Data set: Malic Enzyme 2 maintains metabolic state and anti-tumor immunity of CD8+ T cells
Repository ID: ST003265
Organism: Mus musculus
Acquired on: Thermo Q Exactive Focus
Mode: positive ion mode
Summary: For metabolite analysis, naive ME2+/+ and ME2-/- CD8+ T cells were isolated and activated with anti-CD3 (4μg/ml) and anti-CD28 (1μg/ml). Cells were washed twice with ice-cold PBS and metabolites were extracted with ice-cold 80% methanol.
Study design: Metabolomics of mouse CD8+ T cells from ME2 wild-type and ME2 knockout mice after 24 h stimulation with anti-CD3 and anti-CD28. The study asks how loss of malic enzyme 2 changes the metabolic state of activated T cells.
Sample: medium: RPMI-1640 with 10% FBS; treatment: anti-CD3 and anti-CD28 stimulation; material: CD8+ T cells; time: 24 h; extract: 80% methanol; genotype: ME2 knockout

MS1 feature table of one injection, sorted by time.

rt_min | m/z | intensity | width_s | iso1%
13.78 | 786.165 | 2.9e5 | 5 | -
13.78 | 254.975 | 2.7e5 | 17 | -
13.78 | 87.092 | 2.0e5 | 33 | -
13.78 | 153.979 | 1.8e5 | 8 | -
13.78 | 98.021 | 1.7e5 | 5 | -
13.78 | 290.988 | 1.7e5 | 10 | -
13.78 | 240.001 | 1.6e5 | 7 | -
13.78 | 175.119 | 1.5e5 | 14 | -
13.78 | 142.048 | 1.4e5 | 5 | -
13.78 | 360.324 | 1.4e5 | 14 | -
13.78 | 180.012 | 1.3e5 | 9 | -
13.78 | 203.053 | 1.3e5 | 7 | -
13.78 | 156.027 | 1.2e5 | 9 | -
13.78 | 148.097 | 1.2e5 | 13 | -
13.78 | 282.048 | 1.1e5 | 9 | -
13.78 | 386.124 | 1.1e5 | 12 | -
13.80 | 174.007 | 1.1e6 | 8 | -
13.80 | 195.989 | 4.8e5 | 8 | -
13.80 | 120.003 | 4.6e5 | 8 | -
13.80 | 280.092 | 4.4e5 | 12 | -
13.80 | 211.000 | 4.2e5 | 8 | -
13.80 | 158.030 | 3.6e5 | 8 | -
13.80 | 189.018 | 3.0e5 | 8 | -
13.80 | 264.050 | 2.9e5 | 5 | -
13.80 | 282.037 | 2.6e5 | 9 | -
13.80 | 207.029 | 2.3e5 | 7 | -
13.80 | 192.018 | 2.3e5 | 8 | -
13.80 | 215.034 | 2.2e5 | 8 | -
13.80 | 308.014 | 1.9e5 | 5 | -
13.80 | 173.023 | 1.7e5 | 8 | -
13.80 | 230.045 | 1.7e5 | 5 | -
13.80 | 196.039 | 1.6e5 | 8 | -
13.80 | 155.013 | 1.6e5 | 7 | -
13.80 | 501.199 | 1.5e5 | 12 | -
13.80 | 286.032 | 1.4e5 | 5 | -
13.80 | 229.011 | 1.4e5 | 7 | -
13.80 | 301.997 | 1.3e5 | 5 | -
13.82 | 288.065 | 3.9e5 | 17 | -
13.82 | 263.074 | 3.3e5 | 9 | -
13.82 | 72.044 | 2.9e5 | 6 | -
